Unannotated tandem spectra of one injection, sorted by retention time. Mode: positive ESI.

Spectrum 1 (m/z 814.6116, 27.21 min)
184.092:100 185.063:34 186.052:21 86.115:5 187.048:3 124.996:3

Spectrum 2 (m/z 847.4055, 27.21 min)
74.022:100 184.083:84 287.341:25 286.335:13 185.074:10 86.027:7 314.335:4 664.422:2 788.567:2 124.995:2

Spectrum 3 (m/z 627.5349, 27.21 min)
341.308:100 95.100:26 71.025:15 119.089:15 81.113:14 203.173:14 109.083:13 91.057:13 85.054:10 105.084:10 133.128:10 67.022:10 93.074:9 83.056:8 79.051:8 395.383:7 69.074:7 107.097:6 267.304:6 121.123:6 117.126:5 131.091:5 111.125:5 137.159:4 145.102:4 269.209:4 147.188:4 171.092:3 161.127:3 157.043:3 175.113:3 135.080:3 339.220:2 199.115:2 201.191:2 149.059:2

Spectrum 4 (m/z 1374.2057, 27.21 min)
538.928:100 511.814:72 620.792:71 496.831:64 412.838:62 454.791:61 469.856:39 427.699:32 621.177:32 525.953:31 356.772:28 578.902:23 399.770:22 426.948:21 1038.815:18 619.962:13 384.872:13 484.717:12 400.963:12 411.919:12 537.978:12 428.474:11 412.362:11 468.803:10 398.780:10 539.493:10 510.855:9 513.709:9 483.784:9 484.350:8 425.784:8 536.788:7 428.157:7 561.694:7 957.117:7 495.868:7

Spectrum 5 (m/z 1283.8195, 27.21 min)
264.315:100 184.155:36 282.238:30 645.383:28 236.194:23 186.178:23 237.220:23 267.218:21 576.723:21 577.509:18 558.776:17 553.089:17 185.016:13 506.743:13 252.208:12 265.164:12 204.181:12 578.050:11 582.887:9 312.122:9 723.965:9 143.890:8 793.219:8 313.193:8 1090.160:7 525.428:7 1139.611:7 675.720:6 799.418:6 350.134:6 544.968:6 572.978:5 900.150:5 365.225:5 595.710:5

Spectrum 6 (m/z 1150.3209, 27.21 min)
357.953:100 357.052:93 298.946:78 360.074:77 358.972:75 360.869:73 285.986:55 361.966:52 285.009:45 286.998:43 301.051:29 224.286:29 300.014:26 224.885:24 430.130:23 338.880:22 288.114:22 355.732:22 354.982:22 297.197:22 289.142:18 149.020:18 356.244:17 344.847:17 429.824:16 754.010:16 604.999:16 431.985:14 302.776:14 168.202:14 271.191:13 167.026:13 375.339:12 772.032:12 431.260:12 688.948:11

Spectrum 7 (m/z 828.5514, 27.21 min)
184.075:100 645.532:45 769.498:17 645.945:8 185.037:7 146.934:6 623.503:4 361.335:3 502.275:2

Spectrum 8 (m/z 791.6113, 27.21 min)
314.721:100 314.206:88 774.374:88

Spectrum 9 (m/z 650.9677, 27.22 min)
550.882:100 508.836:85 424.668:79 523.942:58 466.896:53 382.755:48 551.237:45 425.151:41 583.028:27 398.742:25 524.367:23 541.015:19 509.204:18 359.052:17 591.642:17 480.989:16 481.905:14 633.153:13 397.343:12 516.928:12 522.181:12 445.130:12 239.008:11 639.704:11 551.669:11 355.146:9 484.817:9 400.941:9 326.190:9 497.033:9 485.188:8 591.022:8 556.018:8 381.133:8 489.876:8 484.389:8

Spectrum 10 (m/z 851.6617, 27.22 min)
184.071:100 668.602:69 185.043:19 86.068:10 792.666:9 198.140:7 162.894:6 186.173:3

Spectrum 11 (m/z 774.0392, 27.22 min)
314.818:100 314.072:42 105.058:3 316.214:3 118.963:2 202.891:2

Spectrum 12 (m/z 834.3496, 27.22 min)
650.611:100 314.291:93 183.977:87 774.470:51 146.901:19 86.015:17 649.600:13 185.093:11 355.019:9 628.581:9 299.017:6 773.693:4 356.226:4 342.419:4 355.794:3 71.041:3 489.265:3 341.276:3 299.889:3 239.036:2 221.127:2

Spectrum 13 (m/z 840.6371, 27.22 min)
184.080:100 185.060:34 186.037:21 187.087:4 124.943:3

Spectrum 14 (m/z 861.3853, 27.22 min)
88.105:100 678.594:43 184.082:30 86.081:12 146.953:10 677.562:9 802.592:7 300.358:6 87.082:6 502.209:4 656.446:3 679.209:3 676.562:3 801.736:3 677.986:2 478.421:2 124.929:2 268.092:2

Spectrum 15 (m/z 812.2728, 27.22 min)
183.936:100 184.938:62

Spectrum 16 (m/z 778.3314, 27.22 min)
317.318:100 316.320:63 318.320:56 184.062:37 315.388:17 761.382:15 186.072:7 637.659:7 146.992:5 363.281:4 185.186:4 389.303:4 595.513:3 187.119:3 97.106:3 68.970:3 83.071:3 314.234:2 86.039:2 85.110:2 163.092:2 388.390:2 74.086:2

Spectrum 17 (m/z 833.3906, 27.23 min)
184.088:100 651.583:40 314.348:18 775.568:17 146.930:14 86.100:10 629.600:10 774.374:4 125.033:2

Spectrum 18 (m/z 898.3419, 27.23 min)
119.054:100 716.409:93 183.989:86 716.815:72 125.096:67 749.474:23 133.000:21 860.452:19 533.152:17 531.660:17 411.174:17 315.037:16 402.197:16 330.089:15 309.343:14 294.942:13 146.974:13 807.627:13 105.046:13 395.368:12 882.126:12 602.578:12 281.025:11 840.216:11 297.017:11 749.072:10 325.119:10 352.794:10 549.254:10 264.258:9 822.695:9 589.014:9 478.308:9 237.146:9 277.011:8 266.911:8

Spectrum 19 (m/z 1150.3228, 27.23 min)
356.036:100 358.879:66 361.022:61 357.297:48 355.068:41 284.900:40 358.090:29 298.949:27 356.904:26 300.793:24 225.102:23 299.933:22 360.011:21 287.019:19 341.191:18 150.168:18 149.109:16 448.650:16 429.074:14 238.779:13 432.519:12 374.146:11 431.079:11 360.346:11 192.204:10 286.149:10 269.075:10 223.169:10 241.105:10 394.862:10 805.754:9 1091.318:9 379.004:8 285.289:8 220.832:8 372.909:7

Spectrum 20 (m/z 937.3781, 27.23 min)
506.421:100 242.063:66 552.284:45 285.748:38 163.041:27 686.141:25 163.868:24 96.939:22 187.164:20 205.016:19 394.373:18 259.918:17 309.167:16 443.527:15 518.088:15 286.144:15 324.368:15 183.131:15 479.696:14 442.252:14 892.619:14 521.224:13 316.869:13 377.408:12 290.950:12 485.679:12 652.296:12 389.293:12 283.072:11 812.166:11 255.122:11 169.126:11 506.823:11 250.184:10 193.075:10 261.954:10

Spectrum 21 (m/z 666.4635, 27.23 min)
498.242:100 554.387:97 497.294:88 610.446:66 553.378:56 496.401:33 609.447:16 366.285:15 441.209:14 184.084:14 440.105:13 442.331:10 552.370:9 542.601:7 366.703:6 439.190:4 385.231:3 552.739:3 386.080:3 495.402:3

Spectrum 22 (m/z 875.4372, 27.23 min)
184.050:100 694.595:68 86.030:58 104.073:41 103.128:39 251.294:36 349.110:34 201.060:27 492.128:24 179.900:23 399.303:22 538.989:20 300.670:20 809.555:20 308.161:20 251.968:20 417.237:19 351.137:19 752.425:18 194.869:18 169.131:17 750.724:16 162.868:16 300.146:16 125.073:15 354.038:15 626.573:14 170.979:14 231.919:14 593.535:14 371.249:14 224.866:13 818.492:13 185.073:13 479.458:13 433.493:13

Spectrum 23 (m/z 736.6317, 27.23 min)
184.121:100 185.074:32 186.080:22 262.277:18 74.061:9 607.467:6 551.385:4 86.081:4 495.271:4 280.315:2

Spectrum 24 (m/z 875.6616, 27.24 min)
184.073:100 102.082:89 185.081:39 186.054:18 692.595:17 85.119:9 125.004:5 87.083:5 147.001:4 351.240:4 104.100:4 314.324:3 464.240:3 816.537:3 691.476:2 728.800:2 577.244:2

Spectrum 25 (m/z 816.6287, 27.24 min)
184.057:100 186.038:42 185.009:40 187.082:8 86.050:7 757.514:3 86.989:2

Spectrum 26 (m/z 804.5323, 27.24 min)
184.119:100 621.524:18 185.008:15 551.405:9 86.091:8 495.304:7 607.418:7 745.569:7 146.981:5 663.465:3 599.559:3

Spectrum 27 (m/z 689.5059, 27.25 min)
633.506:100 577.438:98 521.337:53 184.046:47 465.226:9 530.559:3

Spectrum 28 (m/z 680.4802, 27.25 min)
609.456:100 553.354:79 665.469:58 497.413:43 496.214:35 552.301:34 608.425:17 184.085:15 264.266:12 608.996:7 551.221:5 664.616:5 496.898:5 441.307:5 495.545:5 300.208:3 552.862:3 281.966:3 440.186:3 626.485:3 646.711:2 610.085:2 495.151:2

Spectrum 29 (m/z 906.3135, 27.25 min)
355.071:100 358.990:54 299.003:47 285.133:35 184.056:34 429.029:19 148.998:13 223.149:13 86.019:13 415.060:12 239.151:10 341.028:8 299.350:8 371.015:8 268.972:7 354.672:7 225.121:7 629.799:7 754.686:7 303.883:7 528.425:7 281.183:7 503.378:7 166.920:6 629.407:6 221.007:6 133.053:5 506.398:5 513.107:5 344.961:4 280.780:4 603.522:4 568.150:4 465.040:4 356.090:4 539.099:4

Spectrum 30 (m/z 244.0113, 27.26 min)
83.046:100 54.915:96 72.990:21 159.920:19 188.066:7 111.940:6 216.196:5 226.026:5 140.933:5 215.855:5 129.954:4 157.926:4 163.158:4 57.014:4 169.965:3 84.891:3 161.962:3 197.958:3 183.861:3 127.940:3 201.972:3 112.850:2 145.903:2 144.061:2 226.867:2 142.121:2 57.970:2

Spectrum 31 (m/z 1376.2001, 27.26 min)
622.954:100 540.934:61 456.656:56 498.784:53 414.721:48 621.825:33 471.890:29 539.945:25 454.715:25 428.873:23 512.856:23 400.960:18 386.867:17 415.180:17 358.716:16 401.658:16 412.718:15 513.620:15 455.681:15 402.176:14 513.993:13 527.957:12 426.830:12 373.892:12 485.841:12 497.824:12 385.791:11 443.799:11 414.036:10 470.817:10 621.072:9 471.492:9 427.740:9 889.702:9 998.806:9 386.122:8

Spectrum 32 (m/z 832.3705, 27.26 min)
184.036:100 649.599:97 773.592:31 147.003:21 86.074:21 355.089:18 299.009:9 627.589:8 359.043:6 239.067:6 72.953:5 221.097:5 415.057:4 184.799:4 285.011:4 341.290:3 650.392:3 148.965:3 125.052:3 528.382:3 91.066:2 167.072:2 71.061:2

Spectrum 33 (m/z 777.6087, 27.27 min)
316.365:100 317.335:74 184.049:16 314.351:8 185.091:6 186.116:3 653.648:2 318.127:2 315.022:2

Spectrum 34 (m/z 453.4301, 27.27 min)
66.991:100 113.043:86 85.107:78 397.178:53 94.976:49 341.086:43 435.277:26 131.107:25 210.028:16 56.903:14 71.101:11 397.785:10 81.102:9 340.671:7 336.286:7 355.915:7 417.370:6 209.189:6 100.128:6 123.056:6 333.040:5 82.997:5 393.202:5 89.064:5 149.163:4 369.202:4 299.304:4 111.148:4 112.151:3 93.099:3 411.117:3 133.127:3 208.857:3 109.037:3 127.011:3 354.063:3

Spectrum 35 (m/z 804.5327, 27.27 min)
184.114:100 622.553:36 185.031:28 746.521:17 552.373:17 86.100:13 608.409:13 496.287:11 146.972:9 186.015:9 495.237:7 664.596:7 621.494:7 551.293:7 607.442:5 314.331:3 600.552:2 142.081:2 490.216:2 124.874:2

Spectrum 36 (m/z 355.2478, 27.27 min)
284.958:100 72.999:63 91.089:55 56.959:24 249.099:20 267.256:15 268.908:14 277.281:8 95.048:6 123.080:5 221.170:5 149.101:5 165.061:5 71.093:5 108.960:5 147.126:5 66.967:5 137.129:4 197.151:4 126.992:4 86.996:4 163.011:4 133.125:3 119.062:3 337.248:3 97.019:3 101.071:3 81.029:3 155.057:3 121.072:3 151.123:3 199.132:3 302.947:3 113.080:3 99.075:3 225.124:3

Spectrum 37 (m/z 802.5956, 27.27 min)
184.031:100 621.619:21 495.325:14 551.374:13 607.455:13 185.091:13 86.076:8 745.497:8 146.972:6 663.482:6 313.355:2 124.969:2 142.034:2

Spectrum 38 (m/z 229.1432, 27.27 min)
100.070:100 114.105:10 115.094:6 88.061:5 54.974:4 151.011:3 83.085:3 142.056:2 73.030:2 100.981:2 97.005:2

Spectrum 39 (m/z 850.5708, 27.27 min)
184.007:100 792.613:60 162.844:35 86.043:26 668.542:22 184.918:14 630.538:6 668.938:5 71.043:5 354.784:4 299.033:4 595.292:4 791.672:3 186.040:3 125.093:3 147.006:3 793.219:2 402.297:2 512.052:2 123.026:2 282.230:2 593.492:2 221.021:2 333.949:2 268.840:2

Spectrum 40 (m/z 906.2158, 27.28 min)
355.082:100 299.140:35 184.046:29 358.834:23 359.172:22 223.024:15 285.083:15 304.044:12 91.041:12 149.092:10 428.965:9 341.375:9 617.269:9 344.902:8 225.185:8 345.220:7 355.708:7 414.984:7 603.544:7 528.563:7 530.286:6 341.781:6 133.001:6 340.949:6 220.987:5 311.016:5 629.475:5 344.414:5 443.075:5 529.343:5 209.243:5 238.942:5 150.847:5 131.886:5 172.999:5 216.185:5

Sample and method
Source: Homo sapiens
MS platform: Orbitrap Eclipse
This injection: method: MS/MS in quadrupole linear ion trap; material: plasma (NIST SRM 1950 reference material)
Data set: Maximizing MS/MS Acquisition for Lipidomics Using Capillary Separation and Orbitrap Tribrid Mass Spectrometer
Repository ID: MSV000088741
